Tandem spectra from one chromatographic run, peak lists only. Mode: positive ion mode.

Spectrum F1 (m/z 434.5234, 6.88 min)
215.054 / 0.09; 216.054 / 0.31; 216.960 / 0.03; 217.181 / 0.24; 225.017 / 0.20; 231.055 / 0.45; 237.928 / 0.11; 241.023 / 0.20
249.117 / 0.26; 258.992 / 0.24; 265.021 / 0.06; 266.242 / 0.12; 266.961 / 0.58; 288.929 / 0.12; 300.865 / 0.04; 301.805 / 0.64
317.147 / 0.59; 321.022 / 0.11; 334.179 / 0.39; 342.961 / 0.08; 345.054 / 0.48; 347.992 / 0.21; 381.118 / 0.71; 396.908 / 1.00
398.009 / 0.79; 399.117 / 0.31; 413.026 / 0.20; 415.958 / 0.04

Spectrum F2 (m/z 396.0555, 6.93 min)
219.834 / 0.15; 224.895 / 0.06; 237.117 / 0.32; 243.961 / 0.40; 249.013 / 1.00; 254.211 / 0.26; 267.040 / 0.21; 268.961 / 0.09
279.959 / 0.06; 288.991 / 0.13; 291.990 / 0.15; 293.992 / 0.24; 301.899 / 0.43; 305.054 / 0.12; 306.054 / 0.22; 307.023 / 0.29
316.930 / 0.25; 323.364 / 0.09; 324.273 / 0.34; 326.742 / 0.16; 335.023 / 0.52; 337.211 / 0.32; 337.867 / 0.27; 359.035 / 0.11
359.992 / 0.09; 363.054 / 0.27; 381.467 / 0.32

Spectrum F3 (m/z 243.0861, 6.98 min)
215.111 / 0.56; 221.930 / 1.00

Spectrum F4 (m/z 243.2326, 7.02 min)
225.086 / 1.00; 229.885 / 0.05

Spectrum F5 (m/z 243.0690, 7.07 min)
207.086 / 1.00; 225.022 / 0.46

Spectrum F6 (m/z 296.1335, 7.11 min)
221.085 / 0.21; 235.900 / 0.51; 239.059 / 1.00; 240.086 / 0.10; 241.088 / 0.11; 252.179 / 0.06; 258.992 / 0.09; 286.305 / 0.29

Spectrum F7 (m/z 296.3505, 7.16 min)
211.017 / 0.65; 233.070 / 0.14; 239.180 / 0.61; 251.146 / 0.30; 267.914 / 0.52; 268.079 / 0.17; 278.086 / 1.00; 286.867 / 0.45

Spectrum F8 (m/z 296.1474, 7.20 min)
205.024 / 0.30; 215.148 / 0.20; 219.021 / 0.22; 221.898 / 0.09; 222.180 / 0.30; 233.116 / 0.36; 239.096 / 1.00; 247.085 / 0.75
251.166 / 0.36; 252.178 / 0.35; 268.178 / 0.12; 276.871 / 0.43; 277.095 / 0.49; 278.055 / 0.58; 280.898 / 0.58; 285.148 / 0.37

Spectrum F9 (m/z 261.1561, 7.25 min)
219.958 / 0.14; 241.944 / 1.00; 259.116 / 0.19

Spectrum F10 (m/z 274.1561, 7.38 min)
200.050 / 0.53; 214.046 / 0.53; 228.030 / 1.00; 230.147 / 0.17; 237.131 / 0.24; 256.043 / 0.96

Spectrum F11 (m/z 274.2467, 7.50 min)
228.059 / 1.00; 256.043 / 0.69; 256.898 / 0.37

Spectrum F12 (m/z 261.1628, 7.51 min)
203.960 / 1.00

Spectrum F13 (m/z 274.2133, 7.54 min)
200.077 / 0.12; 209.930 / 0.13; 228.012 / 0.32; 231.086 / 0.08; 256.074 / 1.00

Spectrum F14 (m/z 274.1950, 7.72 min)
200.026 / 0.13; 222.991 / 0.13; 233.116 / 0.22; 256.029 / 1.00; 256.264 / 0.22

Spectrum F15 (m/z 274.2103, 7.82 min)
200.023 / 0.06; 201.053 / 0.03; 228.085 / 0.24; 256.009 / 1.00

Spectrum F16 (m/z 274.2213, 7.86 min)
200.044 / 0.28; 212.992 / 0.14; 216.023 / 0.20; 217.992 / 0.13; 227.995 / 0.53; 246.085 / 0.07; 255.055 / 0.20; 256.034 / 1.00

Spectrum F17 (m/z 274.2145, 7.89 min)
200.023 / 0.05; 227.929 / 0.23; 228.161 / 0.11; 229.992 / 0.31; 255.927 / 1.00; 256.089 / 0.34; 257.061 / 0.15

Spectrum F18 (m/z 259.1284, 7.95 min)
230.086 / 1.00; 241.116 / 0.17

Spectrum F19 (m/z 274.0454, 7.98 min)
200.026 / 0.39; 228.000 / 0.79; 228.129 / 0.40; 229.023 / 0.29; 230.117 / 0.44; 256.065 / 1.00

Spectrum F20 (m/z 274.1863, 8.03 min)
228.093 / 0.11; 230.054 / 0.13; 231.961 / 0.27; 247.086 / 0.13; 256.054 / 1.00; 260.992 / 0.18; 261.867 / 0.09

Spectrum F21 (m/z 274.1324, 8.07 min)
200.116 / 0.08; 213.181 / 0.05; 214.022 / 0.07; 228.048 / 0.31; 256.038 / 1.00; 256.194 / 0.10; 256.992 / 0.11

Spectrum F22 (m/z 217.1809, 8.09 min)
200.989 / 1.00

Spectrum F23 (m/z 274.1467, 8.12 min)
200.135 / 0.55; 210.959 / 0.04; 211.867 / 0.45; 214.014 / 0.51; 217.956 / 0.29; 228.048 / 0.06; 229.023 / 0.86; 246.117 / 0.25
256.042 / 1.00; 257.148 / 0.31

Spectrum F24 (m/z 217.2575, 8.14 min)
216.989 / 1.00

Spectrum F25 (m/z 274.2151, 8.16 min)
200.079 / 0.13; 201.148 / 0.13; 218.025 / 0.04; 228.122 / 0.25; 256.068 / 1.00; 256.898 / 0.04

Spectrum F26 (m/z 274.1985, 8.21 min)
200.048 / 0.37; 228.082 / 0.92; 256.027 / 1.00; 256.129 / 0.07; 257.092 / 0.17

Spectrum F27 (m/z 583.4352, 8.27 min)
200.068 / 0.15; 212.999 / 0.03; 228.092 / 0.06; 256.087 / 0.12; 274.076 / 0.47; 292.095 / 1.00; 293.102 / 0.06

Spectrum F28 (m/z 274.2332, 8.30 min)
201.024 / 0.27; 204.024 / 0.25; 218.054 / 0.40; 228.056 / 0.48; 256.068 / 1.00; 256.255 / 0.08; 256.961 / 0.42; 257.204 / 0.07

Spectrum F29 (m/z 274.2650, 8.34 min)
200.086 / 0.54; 201.085 / 0.10; 228.024 / 1.00; 256.042 / 0.70

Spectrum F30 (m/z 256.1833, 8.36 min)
213.113 / 1.00; 237.023 / 0.38; 238.086 / 0.07

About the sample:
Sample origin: Salinispora
Acquired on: amaZon X
Study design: Crude extracts of Salinispora isolates recovered from Brazil were profiled by LC-MS/MS to explore their secondary metabolites. The runs are one extract per isolate, with no treatment comparison.
Preparation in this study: Crude extracts of Salinispora cultures analysed by LC-MS/MS in positive mode on an amaZon X ion-trap instrument.
Run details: material: crude extract of culture; method: positive mode, amaZon X ion trap
Data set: Salinispora species from Brazil
